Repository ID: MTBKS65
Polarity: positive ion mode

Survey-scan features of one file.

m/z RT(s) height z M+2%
363.684 3010 9.9e3 - -
307.994 3010 6.5e3 - -
818.914 3011 1.1e4 - -
249.206 3011 1.0e4 - -
1124.795 3011 8.8e3 - -
188.019 3013 2.9e4 - -
189.018 3013 1.8e4 - -
1121.731 3013 1.2e4 - -
1122.643 3013 1.0e4 - -
363.187 3013 1.0e4 - -
986.605 3015 2.1e4 - -
304.641 3015 1.9e4 - -
810.938 3015 1.5e4 - -
1127.693 3015 9.6e3 - -
1016.499 3015 7.1e3 - -
811.901 3015 6.3e3 - -
495.114 3016 3.9e4 - -
541.281 3016 2.2e4 - -
729.370 3016 1.1e4 - -
925.272 3016 9.7e3 - -
1123.823 3016 6.9e3 - -
556.173 3018 9.7e3 - -
1139.575 3020 1.6e4 1 -
311.994 3020 1.3e4 - -
363.188 3020 1.1e4 - -
1066.641 3022 3.4e4 - -
382.036 3022 8.6e3 - -
304.646 3022 8.1e3 - -
308.000 3023 3.8e4 - -
727.348 3023 2.1e4 - -
781.518 3023 7.3e3 - -
1121.640 3025 1.9e4 - -
1495.750 3025 1.7e4 - -
366.288 3025 1.6e4 - -
482.405 3025 1.3e4 - -
1133.745 3025 1.3e4 - -
309.997 3027 3.3e4 - -
570.509 3027 1.6e4 - -
1102.620 3027 1.1e4 - -
1083.688 3029 3.4e4 - -
380.039 3029 2.8e4 - -
810.937 3029 1.1e4 - -
188.019 3030 2.8e4 - -
733.596 3030 2.1e4 - -
377.047 3030 1.3e4 - -
728.333 3030 1.1e4 - -
366.272 3032 3.8e4 2 -
366.276 3032 2.4e4 2 -
629.193 3032 2.4e4 - -
366.289 3032 1.8e4 - -
754.545 3034 3.0e4 1 -
1176.194 3034 2.8e4 - -
1119.653 3034 1.6e4 - -
366.773 3034 1.5e4 - -
376.022 3036 1.8e4 - -
1044.848 3036 1.1e4 - -
366.265 3036 8.5e3 - -
1121.734 3037 1.1e4 - -
308.000 3039 3.8e4 - -
424.363 3039 3.3e4 - -
309.997 3039 2.9e4 - -
1100.713 3039 2.4e4 - -
1119.768 3039 8.6e3 - -
1176.695 3041 3.9e4 1 -
1177.197 3041 2.6e4 - -
770.518 3041 1.2e4 - -
188.019 3042 2.8e4 - -
1218.775 3042 2.7e4 - -
379.044 3042 1.5e4 - -
614.484 3042 9.1e3 - -
117.591 3042 9.1e3 - -
1200.765 3044 1.6e4 - -
266.232 3044 1.5e4 - -
366.290 3044 1.4e4 - -
732.416 3044 6.5e3 - -
702.536 3046 1.0e4 - -
782.561 3046 9.6e3 - -
376.021 3048 1.4e4 - -
378.018 3048 1.3e4 - -
1102.638 3048 9.9e3 - -
379.047 3048 8.2e3 - -
1368.388 3048 7.4e3 - -
309.997 3049 3.0e4 - -
380.337 3049 1.7e4 - -
117.589 3049 1.6e4 - -
810.939 3049 9.9e3 - -
189.020 3049 7.7e3 - -
657.265 3049 7.5e3 - -
235.165 3051 1.9e4 - -
924.271 3051 9.7e3 - -
377.048 3053 1.2e4 - -
570.457 3053 1.0e4 - -
610.273 3055 2.4e4 - -
561.818 3055 2.4e4 - -
304.635 3055 1.5e4 - -
223.570 3055 9.0e3 - -
628.171 3055 6.9e3 - -
377.032 3056 2.1e4 - -
378.018 3056 1.6e4 - -
363.174 3056 1.5e4 - -
223.573 3056 1.4e4 - -
736.492 3056 1.2e4 - -
768.547 3058 2.0e4 - -
1286.169 3058 1.8e4 - -
810.455 3058 1.5e4 - -
1123.460 3060 7.2e3 - -
188.019 3062 3.1e4 - -
189.018 3062 1.8e4 - -
1104.705 3062 1.1e4 - -
304.646 3062 8.1e3 - -
811.902 3062 6.5e3 - -
309.997 3063 3.0e4 - -
363.188 3063 1.0e4 - -
738.479 3065 3.3e4 1 -
376.051 3065 1.1e4 - -
810.338 3065 9.4e3 - -
1065.562 3065 8.8e3 - -
811.440 3065 8.5e3 - -
773.518 3067 1.9e4 - -
768.523 3067 1.9e4 - -
1359.812 3067 1.4e4 1 -
702.537 3067 9.4e3 - -
726.344 3069 3.0e4 - -
1127.693 3069 1.9e4 - -
589.483 3069 1.9e4 - -
235.165 3069 1.7e4 - -
235.185 3069 1.7e4 - -
1495.738 3069 1.7e4 - -
117.589 3069 1.6e4 - -
768.581 3069 1.2e4 - -
818.413 3070 1.7e4 - -
359.747 3070 1.3e4 - -
590.486 3070 1.3e4 - -
1060.682 3072 1.7e4 - -
366.282 3072 1.5e4 - -
1287.172 3072 1.4e4 - -
641.271 3074 1.7e4 - -
727.335 3076 1.7e4 - -
379.048 3078 7.8e3 - -
727.301 3078 5.8e3 - -
829.660 3079 1.3e4 - -
658.510 3081 2.0e4 - -
1101.633 3081 1.4e4 - -
998.290 3081 1.3e4 1 -
1124.507 3081 7.6e3 - -
382.038 3081 6.9e3 - -
1102.768 3081 5.8e3 - -
378.018 3083 2.3e4 - -
1132.741 3083 1.9e4 1 -
733.596 3083 1.6e4 - -
223.573 3083 1.2e4 - -
244.191 3083 1.1e4 - -
1118.765 3083 1.0e4 - -
1118.791 3083 1.0e4 - -
188.020 3085 3.3e4 - -
1121.733 3085 1.3e4 - -
1044.850 3085 1.2e4 - -
125.346 3085 9.5e3 - -
628.173 3085 8.0e3 - -
366.282 3087 3.6e4 - -
1139.578 3087 1.4e4 - -
657.266 3087 1.4e4 - -
732.611 3087 9.0e3 - -
1044.661 3087 8.7e3 - -
309.998 3088 3.4e4 - -
570.509 3088 1.4e4 - -
735.571 3088 1.2e4 - -
366.289 3088 1.2e4 - -
1083.621 3088 7.8e3 - -
754.545 3090 3.8e4 - -
733.532 3090 3.2e4 1 -
1095.574 3090 1.9e4 - -
366.275 3090 1.9e4 2 -
1341.840 3092 3.3e4 1 -
526.431 3092 1.8e4 - -
1219.779 3092 1.3e4 - -
925.271 3092 1.1e4 - -
1124.830 3092 8.0e3 - -
1045.855 3092 6.7e3 - -
188.019 3093 3.3e4 - -
366.272 3093 3.0e4 2 -
1084.691 3093 2.3e4 - -
1118.651 3093 1.8e4 - -
1104.707 3093 1.2e4 - -
363.189 3093 6.6e3 - -
366.265 3093 6.1e3 - -
1106.671 3095 3.9e4 - -
366.282 3095 3.6e4 2 -
1176.195 3095 2.8e4 2 -
469.354 3095 2.5e4 - -
378.018 3095 2.1e4 - -
614.484 3095 1.7e4 - -
188.021 3095 1.5e4 - -
188.020 3097 3.3e4 - -
189.018 3097 2.0e4 - -
755.548 3097 1.8e4 - -
608.268 3097 1.7e4 - -
117.590 3097 1.4e4 - -
853.249 3097 6.0e3 - -
1177.198 3099 2.7e4 - -
1177.698 3099 1.4e4 - -
999.290 3099 1.0e4 - -
562.847 3099 1.0e4 - -
1125.546 3099 6.9e3 - -
1096.575 3101 1.1e4 - -
570.458 3102 2.0e4 - -
770.519 3104 1.2e4 - -
609.269 3106 3.7e4 - -
379.034 3106 2.4e4 - -
189.015 3106 1.9e4 - -
555.175 3106 1.4e4 - -
1372.382 3106 1.3e4 - -
1141.577 3106 1.1e4 - -
497.111 3106 9.9e3 - -
1495.741 3108 1.9e4 - -
866.460 3108 1.3e4 - -
609.314 3108 1.0e4 - -
304.645 3108 8.6e3 - -
382.036 3108 7.5e3 - -
309.997 3109 3.6e4 - -
818.915 3109 1.8e4 - -
366.276 3109 1.2e4 - -
562.354 3109 7.6e3 - -
382.020 3111 5.5e3 - -
380.041 3113 1.9e4 - -
828.657 3113 1.8e4 - -
537.149 3113 1.4e4 - -
702.536 3113 1.3e4 - -
571.461 3113 1.3e4 - -
562.363 3113 1.2e4 - -
666.603 3115 3.5e4 - -
610.306 3115 1.5e4 - -
1124.509 3115 7.5e3 - -
363.181 3116 1.8e4 - -
381.027 3116 6.4e3 - -
189.019 3118 1.6e4 - -
304.636 3118 1.2e4 - -
998.289 3120 1.5e4 - -
1043.654 3120 1.4e4 - -
612.289 3120 1.3e4 - -
311.995 3120 1.3e4 - -
1123.825 3120 8.7e3 - -
188.019 3121 3.2e4 - -
625.276 3121 2.4e4 - -
658.510 3121 2.2e4 - -
818.413 3121 2.0e4 - -
562.320 3121 1.8e4 - -
1286.170 3121 1.7e4 - -
1223.346 3121 1.2e4 - -
304.641 3123 2.6e4 - -
851.252 3123 1.9e4 - -
1139.574 3123 1.8e4 - -
617.514 3123 1.7e4 - -
539.626 3123 1.6e4 - -
223.569 3123 1.1e4 - -
1101.769 3123 1.1e4 - -
1124.756 3125 3.8e4 - -
796.594 3125 3.5e4 - -
382.029 3125 3.4e4 - -
801.549 3125 2.6e4 - -
1368.383 3125 2.0e4 1 -
189.018 3125 1.9e4 - -
1142.660 3125 1.8e4 - -
378.018 3125 1.8e4 - -
796.521 3125 1.8e4 - -
1371.380 3125 1.8e4 - -
727.348 3125 1.3e4 - -
1146.328 3125 1.3e4 - -
215.851 3125 1.2e4 - -
377.050 3125 1.1e4 - -
376.022 3126 2.5e4 - -
609.238 3126 1.8e4 - -
1287.174 3126 1.7e4 - -
1294.368 3126 1.7e4 - -
777.233 3126 1.6e4 - -
117.590 3126 1.6e4 - -
1124.796 3126 1.6e4 - -
796.577 3126 9.2e3 - -
470.356 3128 1.2e4 - -
391.273 3128 1.1e4 - -
630.191 3128 8.0e3 - -
188.018 3129 3.2e4 - -
797.597 3129 2.2e4 - -
359.752 3129 1.5e4 - -
707.492 3129 1.4e4 - -
1147.328 3129 1.4e4 - -
1037.427 3129 1.3e4 - -
304.646 3129 1.1e4 - -
540.946 3131 3.7e4 - -
1122.644 3131 1.7e4 - -
824.552 3131 1.6e4 - -
1297.367 3131 1.5e4 - -
1140.587 3131 1.3e4 - -
382.029 3133 3.3e4 - -
304.641 3133 2.1e4 - -
482.405 3133 1.8e4 - -
1254.535 3133 1.7e4 - -
188.021 3133 1.5e4 - -
810.938 3133 1.2e4 - -
117.591 3133 1.1e4 - -
304.627 3133 5.5e3 - -
430.371 3134 2.9e4 - -
363.181 3134 1.6e4 - -
117.589 3134 1.6e4 - -
614.483 3134 1.5e4 - -
1318.292 3134 1.2e4 - -
1101.635 3134 1.1e4 - -
1316.298 3134 9.7e3 - -
188.019 3136 2.2e4 - -
1288.181 3136 1.4e4 - -
961.586 3138 3.2e4 1 -
1035.428 3138 2.3e4 - -
378.018 3138 2.0e4 - -
1123.507 3138 1.3e4 - -
1067.647 3138 1.2e4 - -
1139.732 3138 9.6e3 - -
363.188 3138 9.2e3 - -
1123.535 3139 3.7e4 - -
117.590 3139 1.7e4 - -
999.291 3139 1.4e4 - -
609.314 3139 8.7e3 - -
1124.794 3141 1.4e4 - -
1220.347 3141 9.0e3 1 -
977.560 3141 7.9e3 - -
810.456 3141 7.5e3 - -
1036.430 3143 2.1e4 - -
469.399 3143 1.0e4 - -
1121.735 3143 8.6e3 - -
609.324 3143 6.7e3 - -
776.233 3145 2.5e4 - -
1295.368 3145 2.1e4 - -
866.461 3145 1.6e4 - -
556.173 3145 1.1e4 - -
378.018 3146 2.1e4 - -
727.395 3146 1.6e4 - -
1028.515 3146 1.3e4 - -
188.021 3146 1.3e4 - -
1125.541 3146 8.8e3 - -
1140.738 3146 7.2e3 - -
310.003 3146 6.2e3 - -
570.458 3148 2.3e4 - -
1016.498 3148 2.3e4 1 -
788.626 3148 2.0e4 - -
269.814 3148 1.3e4 - -
1101.609 3148 9.5e3 - -
1373.361 3148 9.2e3 - -
864.654 3150 2.1e4 1 -
1043.657 3150 1.4e4 - -
1296.367 3151 1.6e4 - -
716.230 3151 1.3e4 - -
778.230 3151 1.2e4 - -
998.290 3151 1.2e4 - -
630.191 3151 9.9e3 - -
1317.294 3151 8.4e3 - -
1200.765 3153 9.9e3 - -
1126.733 3153 8.2e3 - -
562.353 3155 1.3e4 - -
1391.315 3155 1.2e4 - -
1029.518 3155 1.2e4 - -
810.956 3155 8.6e3 - -
308.001 3156 3.9e4 - -
382.029 3156 3.2e4 - -
526.431 3156 2.0e4 - -
189.018 3156 1.9e4 - -
1124.794 3156 1.3e4 - -
610.269 3156 1.1e4 - -
304.643 3158 1.3e4 - -
842.627 3158 1.2e4 - -
641.271 3158 1.2e4 - -
309.997 3160 2.9e4 - -
117.590 3160 1.6e4 - -
359.743 3160 1.4e4 - -
304.646 3160 9.8e3 - -
223.568 3160 9.2e3 - -
470.357 3161 1.2e4 - -
704.210 3161 1.2e4 - -
1102.615 3161 6.6e3 - -
561.827 3163 3.0e4 - -
1198.689 3163 1.3e4 - -
382.029 3165 3.4e4 - -
1386.829 3165 2.7e4 - -
188.020 3165 2.7e4 - -
363.181 3165 2.2e4 - -
844.679 3165 1.3e4 - -
555.175 3165 9.3e3 - -
607.249 3165 8.5e3 - -
794.536 3166 2.3e4 1 -
815.508 3166 1.8e4 - -
795.564 3166 1.3e4 - -
1067.647 3166 1.2e4 - -
777.553 3166 1.1e4 - -
842.653 3166 1.1e4 - -
702.243 3166 6.6e3 - -
188.018 3168 3.1e4 - -
482.405 3168 1.9e4 - -
916.613 3168 1.5e4 - -
1043.657 3168 9.2e3 - -
1147.326 3168 7.9e3 - -
363.189 3168 7.4e3 - -
539.621 3169 1.7e4 - -
